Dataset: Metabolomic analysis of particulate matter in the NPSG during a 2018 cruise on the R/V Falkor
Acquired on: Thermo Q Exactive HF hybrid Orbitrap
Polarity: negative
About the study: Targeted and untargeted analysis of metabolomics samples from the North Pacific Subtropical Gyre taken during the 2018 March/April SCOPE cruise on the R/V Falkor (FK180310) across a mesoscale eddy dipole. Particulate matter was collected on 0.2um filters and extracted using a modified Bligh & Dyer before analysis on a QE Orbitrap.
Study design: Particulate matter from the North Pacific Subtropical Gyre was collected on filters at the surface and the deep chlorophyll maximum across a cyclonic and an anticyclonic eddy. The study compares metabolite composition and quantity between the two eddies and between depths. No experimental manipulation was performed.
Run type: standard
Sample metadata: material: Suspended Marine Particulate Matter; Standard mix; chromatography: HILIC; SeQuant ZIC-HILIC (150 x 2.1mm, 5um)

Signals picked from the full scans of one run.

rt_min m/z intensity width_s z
1.68 287.119 1.8e6 10 1
1.69 106.040 1.3e7 5 1
1.69 109.040 3.1e6 4 -
1.69 132.056 2.1e6 5 1
1.69 91.029 1.8e6 5 -
1.69 145.051 1.6e6 4 -
1.69 65.013 1.2e6 5 -
1.69 82.040 1.1e6 4 -
1.69 82.029 1.1e6 3 -
1.69 120.056 1.0e6 5 -
1.69 68.013 1.0e6 4 -
1.69 65.997 8.6e5 5 -
1.69 148.051 8.2e5 4 -
1.69 121.051 8.0e5 5 -
1.69 123.055 7.8e5 5 -
1.74 157.123 8.9e5 15 -
1.75 135.008 5.4e6 6 1
1.75 181.050 3.3e6 6 1
1.77 60.983 8.7e5 5 -
1.83 60.983 8.8e5 4 -
1.85 107.049 1.8e6 10 -
1.91 60.983 8.5e5 8 -
1.94 109.040 1.9e6 4 -
1.98 106.040 1.4e7 5 1
1.98 109.040 2.7e6 3 -
1.98 144.045 2.3e6 8 -
1.98 91.029 2.0e6 5 -
1.98 132.056 2.0e6 5 1
1.98 65.013 1.6e6 5 -
1.98 145.051 1.6e6 5 1
1.98 82.040 1.2e6 5 -
1.98 120.056 1.1e6 5 -
1.98 68.013 1.1e6 5 -
1.98 136.051 9.5e5 5 -
1.98 82.029 9.4e5 5 -
1.98 123.055 9.0e5 5 -
1.98 148.051 8.9e5 5 -
1.98 105.045 8.6e5 5 -
1.98 65.997 7.8e5 6 -
2.04 163.076 8.7e5 13 -
2.06 60.983 1.0e6 6 -
2.10 106.040 1.0e7 5 -
2.10 130.040 9.6e5 3 -
2.10 121.051 9.5e5 4 -
2.10 120.056 9.4e5 5 -
2.10 231.087 9.1e5 10 -
2.10 105.045 8.6e5 5 -
2.10 118.040 8.0e5 4 -
2.12 175.097 8.5e6 5 1
2.12 270.027 3.4e6 5 1
2.15 115.075 1.8e6 4 -
2.15 277.130 1.3e6 9 1
2.15 93.033 9.3e5 21 -
2.16 145.086 8.6e5 4 -
2.16 289.130 7.9e5 5 1
2.18 161.081 1.1e7 5 1
2.19 60.983 9.4e5 5 -
2.24 134.046 1.8e6 4 -
2.25 109.040 2.0e6 19 -
2.28 99.008 4.2e6 15 -
2.28 145.050 2.8e6 15 -
2.30 204.124 4.9e6 22 -
2.31 106.040 1.0e7 19 1
2.31 132.056 1.8e6 18 -
2.31 91.029 1.5e6 18 -
2.33 134.046 5.4e6 23 1
2.33 116.927 1.8e6 25 -
2.38 131.070 2.5e6 20 1
2.38 60.983 9.3e5 7 -
2.42 187.061 1.5e6 22 1
2.53 60.983 9.4e5 12 -
2.70 109.040 2.2e6 4 -
2.70 91.029 1.7e6 4 -
2.70 132.056 1.6e6 4 -
2.70 65.013 1.2e6 5 -
2.70 82.040 9.0e5 4 -
2.70 68.013 8.0e5 10 -
2.73 121.028 8.0e5 30 -
2.74 61.987 2.0e6 103 -
2.74 116.927 1.3e6 4 -
2.74 61.017 8.2e5 16 -
2.76 61.017 8.3e5 7 -
2.82 147.065 1.2e6 33 -
2.83 106.040 7.7e6 5 -
2.83 116.927 1.2e6 8 -
2.85 60.983 1.1e6 15 -
2.92 60.983 1.0e6 11 -
2.95 62.996 6.7e6 1285 -
2.95 116.927 1.2e6 6 -
3.00 125.007 8.0e5 16 -
3.01 103.039 9.8e5 69 -
3.04 148.062 6.4e6 22 -
3.06 123.011 1.5e7 20 -
3.07 99.008 2.1e6 31 -
3.09 60.983 1.0e6 16 -
3.20 134.046 3.2e6 26 1
3.35 60.983 9.5e5 13 -
3.41 116.927 1.1e6 44 -
3.45 106.040 1.2e7 4 1
3.45 140.968 5.9e6 19 1
3.45 109.040 2.1e6 4 -
3.45 91.029 1.7e6 4 -
3.45 145.051 1.4e6 4 -
3.45 65.013 1.1e6 4 -
3.45 82.040 9.6e5 4 -
3.45 120.056 9.1e5 4 -
3.45 68.013 8.6e5 4 -
3.45 82.029 8.5e5 6 -
3.45 148.051 8.0e5 4 -
3.48 111.019 2.2e6 17 1
3.52 132.056 1.5e6 6 -
3.65 106.040 7.0e6 4 -
3.71 60.983 9.6e5 8 -
3.76 135.030 1.9e6 15 -
3.86 134.046 7.7e6 23 1
3.92 106.040 7.6e6 4 1
3.92 109.040 1.5e6 5 -
3.92 91.029 1.0e6 5 -
3.92 145.051 8.9e5 4 -
3.95 109.028 1.5e6 15 -
3.98 108.021 1.0e6 8 1
4.00 153.018 1.1e7 17 1
4.00 115.039 8.1e5 19 -
4.03 60.983 1.0e6 17 -
4.13 132.056 1.5e6 4 -
4.24 106.040 7.6e6 4 -
4.24 145.051 8.1e5 4 -
4.35 108.995 1.3e7 17 1
4.35 60.983 9.7e5 14 -
4.53 73.028 5.2e6 22 1
4.56 61.017 8.0e5 7 -
4.76 243.062 1.1e6 20 -
4.78 410.088 1.6e6 15 1
4.79 111.019 3.1e6 20 1
4.84 166.017 1.6e7 19 1
4.85 60.983 1.1e6 23 -
4.88 106.040 9.2e6 7 1
4.88 109.040 1.7e6 9 -
4.88 145.051 1.2e6 6 -
4.88 91.029 1.1e6 11 -
4.88 65.013 8.3e5 5 -
4.90 60.983 1.2e6 7 -
4.97 61.987 2.6e6 95 -
4.99 61.001 1.1e6 157 -
5.02 370.975 1.6e6 14 1
5.06 61.987 4.0e6 22 -
5.06 60.983 1.1e6 6 -
5.06 188.905 9.1e5 21 -
5.09 126.904 4.0e7 20 -
5.11 444.644 8.8e5 18 -
5.12 109.040 1.3e6 5 -
5.17 60.992 5.7e8 1285 -
5.20 316.739 1.7e6 21 -
5.22 106.040 6.5e6 5 -
5.29 103.039 4.0e6 23 -
5.32 135.030 2.2e6 20 -
5.34 132.056 8.3e5 15 -
5.47 74.993 1.9e6 142 -
5.53 61.995 8.8e6 1285 -
5.56 61.001 1.1e6 45 -
5.62 106.040 9.3e6 5 1
5.62 109.040 1.8e6 5 -
5.62 91.029 1.2e6 5 -
5.62 65.013 9.7e5 5 -
5.62 145.051 9.1e5 5 -
5.62 82.029 9.0e5 4 -
5.66 60.983 1.1e6 11 -
5.67 61.017 8.0e5 11 -
5.69 61.001 1.2e6 11 -
5.72 116.927 7.8e5 26 -
5.78 145.051 8.4e5 5 -
5.85 60.983 1.1e6 16 -
5.91 103.028 1.6e6 57 -
5.93 106.040 6.5e6 12 -
6.08 61.017 1.1e6 10 -
6.09 102.027 1.1e7 59 -
6.15 83.013 1.0e6 58 -
6.18 74.993 2.3e6 44 -
6.20 61.001 9.1e5 8 -
6.23 106.040 9.1e6 4 -
6.23 109.040 2.2e6 4 -
6.23 91.029 1.4e6 4 -
6.23 132.056 1.3e6 4 -
6.23 145.051 1.2e6 4 -
6.23 117.018 1.0e6 69 -
6.23 65.013 9.3e5 7 -
6.23 68.013 9.1e5 5 -
6.23 82.040 8.5e5 4 -
6.23 61.017 8.2e5 4 -
6.27 61.996 8.4e5 1289 -
6.29 100.039 9.3e5 45 -
6.33 61.017 8.4e5 9 -
6.35 328.046 6.2e6 20 1
6.41 60.983 1.0e6 13 -
6.50 109.040 1.4e6 5 -
6.61 60.983 1.2e6 4 -
6.62 267.074 3.5e6 19 -
6.82 106.040 5.3e6 8 -
6.85 172.007 9.9e6 14 1
6.88 248.973 6.7e7 4 1
6.88 93.033 1.3e6 16 1
6.88 337.906 1.2e6 9 -
6.88 166.054 7.9e5 332 -
6.93 103.039 4.1e7 16 1
6.96 124.990 1.2e7 15 1
6.97 85.028 1.9e6 16 -
7.00 60.008 1.9e6 142 1
7.02 94.979 3.0e6 526 -
7.06 61.001 1.1e6 50 -
7.08 292.104 1.5e6 34 -
7.15 242.078 2.9e6 16 1
7.26 60.983 1.0e6 12 -
7.32 106.040 7.4e6 8 1
7.32 109.040 2.2e6 8 -
7.32 91.029 1.5e6 4 -
7.32 132.056 1.4e6 8 -
7.32 145.051 9.6e5 8 -
7.32 82.029 8.8e5 4 -
7.38 150.041 9.7e5 15 -
7.41 132.983 1.2e6 54 -
7.59 145.051 8.2e5 4 -
7.63 93.045 1.5e6 14 -
7.63 90.970 9.2e5 74 -
7.65 60.983 9.4e5 30 -
7.89 61.001 1.0e6 11 -
7.92 78.918 2.0e6 5 -
7.94 138.022 1.4e6 5 -
8.03 80.916 5.2e6 13 -
8.03 78.918 4.4e6 12 -
8.09 61.001 1.1e6 29 -
8.10 138.022 4.5e6 13 1
8.10 282.085 3.7e6 15 1
8.20 155.001 9.3e6 12 1
8.27 106.040 1.1e7 5 1
8.27 109.040 2.9e6 4 -
8.27 132.056 1.7e6 5 -
8.27 91.029 1.6e6 5 -
8.27 68.013 1.2e6 5 -
8.27 65.013 1.2e6 5 -
8.27 82.029 1.2e6 4 -
8.27 145.051 1.2e6 5 -
8.27 148.051 9.6e5 4 -
8.27 82.040 8.7e5 5 -
8.27 105.045 7.8e5 5 -
8.32 60.983 9.9e5 28 -
8.35 233.103 1.9e6 13 1
8.51 106.040 6.3e6 4 -
8.51 109.040 1.5e6 4 -
8.55 141.066 6.9e6 12 1
8.55 181.046 8.4e5 11 -
8.61 60.983 1.0e6 24 -
8.69 106.040 6.8e6 6 -
8.69 109.040 1.7e6 14 -
8.69 91.029 1.0e6 6 -
8.69 145.051 8.5e5 15 -
8.95 253.093 2.4e6 13 1
8.99 61.001 9.5e5 7 -
9.11 60.983 1.0e6 13 -
9.13 90.970 1.6e6 85 -
9.13 135.944 1.2e6 69 -
9.17 106.040 6.2e6 13 1
9.17 109.040 1.4e6 7 -
9.17 132.056 1.4e6 13 1
9.17 91.029 9.2e5 13 -
9.17 145.051 8.6e5 12 -
9.28 60.983 1.0e6 7 -
9.28 784.151 9.5e5 16 1
9.28 391.572 8.0e5 15 2
9.29 219.087 1.5e6 11 1
9.35 455.098 1.1e6 26 -
9.41 106.040 8.1e6 5 1
9.41 109.040 2.3e6 4 -
9.41 145.051 1.3e6 4 -
9.41 91.029 1.2e6 5 -
9.41 65.013 9.3e5 4 -
9.46 94.979 2.0e6 11 -
9.46 90.970 1.7e6 23 -
9.49 60.983 8.9e5 7 -
9.52 106.040 6.4e6 5 -
9.52 145.051 1.1e6 5 -
9.56 134.981 8.4e5 5 -
9.61 90.970 2.0e6 13 -
9.61 135.944 1.3e6 37 -
9.67 117.018 1.6e6 6 -
9.67 61.017 8.3e5 11 -
9.68 60.983 1.0e6 11 -
9.70 344.041 3.7e6 12 1
9.73 103.039 6.2e6 13 -
9.73 109.040 2.4e6 10 -
9.73 65.013 7.9e5 10 -
9.74 117.018 2.0e6 11 -
9.74 239.115 1.7e6 14 -
9.74 203.056 9.5e5 12 1
9.76 94.979 2.0e6 33 -
9.79 132.056 1.3e6 5 -
9.82 106.040 7.2e6 5 -
9.91 135.944 1.4e6 14 -
10.01 60.983 1.0e6 16 -
10.03 135.944 1.5e6 27 -
10.11 60.983 8.3e5 7 -
10.18 109.040 1.6e6 8 -
10.18 91.029 1.4e6 6 -
10.21 60.983 1.0e6 19 -
10.23 205.071 1.2e6 122 -
10.26 134.981 8.7e5 69 -
10.30 124.006 5.8e6 14 -
10.36 664.119 8.4e5 15 1
10.42 106.040 3.4e6 11 -
10.51 187.061 9.2e5 15 -
10.57 94.979 2.0e6 32 -
10.57 60.983 1.0e6 12 -
10.60 135.944 1.4e6 11 -
10.63 190.974 9.0e5 326 -
10.65 133.984 9.3e5 452 -
10.66 94.979 2.0e6 47 -
10.69 195.051 1.3e6 20 1
10.75 60.983 1.0e6 11 -
10.75 132.056 9.0e5 5 -
10.80 76.990 1.6e6 194 -
10.80 134.981 9.8e5 191 -
10.95 132.983 3.1e6 265 -
11.04 75.993 1.3e6 194 -
11.06 135.944 1.6e6 53 -
11.10 74.993 1.0e7 830 -
11.12 76.990 1.7e6 625 -
11.15 225.099 1.6e6 12 1
11.16 346.056 1.2e6 14 1
11.16 60.983 1.2e6 15 -
11.18 662.103 7.9e5 14 1
11.19 106.040 7.9e6 4 1
11.19 145.051 1.0e6 4 -
11.24 75.993 1.3e6 5 -
11.25 138.022 3.4e6 14 -
11.31 90.970 2.7e6 164 -
11.43 94.979 1.7e6 8 -
11.54 75.993 1.4e6 23 -
11.57 106.040 7.9e6 5 1
11.57 109.040 1.9e6 5 -
11.57 132.056 1.8e6 5 -
11.57 145.051 1.2e6 5 -
11.57 91.029 1.1e6 5 -
11.57 148.051 8.6e5 4 -
11.59 135.944 1.7e6 36 -
11.60 341.109 1.9e6 14 1
11.63 94.979 1.4e6 8 -
11.65 61.001 1.2e6 114 -
11.68 60.983 9.9e5 24 -
11.75 94.979 1.3e6 7 -
11.75 60.983 1.0e6 14 -
11.77 68.013 8.3e5 7 -
11.77 65.013 8.0e5 8 -
11.78 75.993 1.3e6 84 -
11.92 60.983 1.0e6 10 -
11.96 106.040 5.5e6 9 1
11.96 109.040 1.5e6 9 -
11.96 94.979 1.3e6 12 -
11.96 132.056 1.1e6 11 -
11.96 91.029 1.0e6 9 -
11.96 145.051 8.2e5 8 -
11.98 147.029 9.1e5 53 -
12.04 99.008 1.3e6 11 -
12.05 117.018 6.3e7 11 1
12.05 73.028 6.0e6 11 1
12.05 60.967 8.1e5 6 -
12.07 156.998 8.1e5 10 -
12.08 109.040 2.3e6 4 -
12.08 91.029 1.2e6 4 -
12.08 145.051 1.0e6 4 -
12.10 167.997 1.6e6 12 -
12.11 60.983 1.1e6 17 -
12.16 606.075 1.4e6 11 1
12.19 94.979 1.3e6 10 -
12.19 61.001 9.7e5 8 -
12.30 60.983 1.1e6 13 -
12.55 145.051 1.4e6 4 -
12.55 65.013 1.0e6 5 -
12.55 148.051 9.0e5 4 -
12.63 65.013 8.6e5 4 -
12.68 60.983 9.8e5 14 -
12.71 132.983 2.5e6 12 -
12.72 145.051 1.3e6 6 -
12.74 106.040 9.3e6 6 1
12.74 109.040 2.3e6 5 -
12.74 132.056 1.9e6 7 -
12.74 91.029 1.5e6 6 -
12.74 163.062 8.9e5 4 -
12.74 148.051 8.4e5 7 -
12.74 65.013 8.1e5 5 -
12.74 105.045 7.8e5 14 -
12.75 90.970 2.8e6 59 -
12.75 305.088 1.4e6 13 -
12.92 132.983 3.1e6 36 -
13.05 60.983 1.1e6 25 -
13.13 565.048 1.6e6 13 -
13.33 60.983 9.6e5 13 -
13.34 150.970 2.6e6 13 1
13.37 186.947 7.3e6 13 1
13.37 109.040 1.8e6 10 -
13.37 91.029 1.2e6 4 -
13.37 145.051 8.1e5 10 -
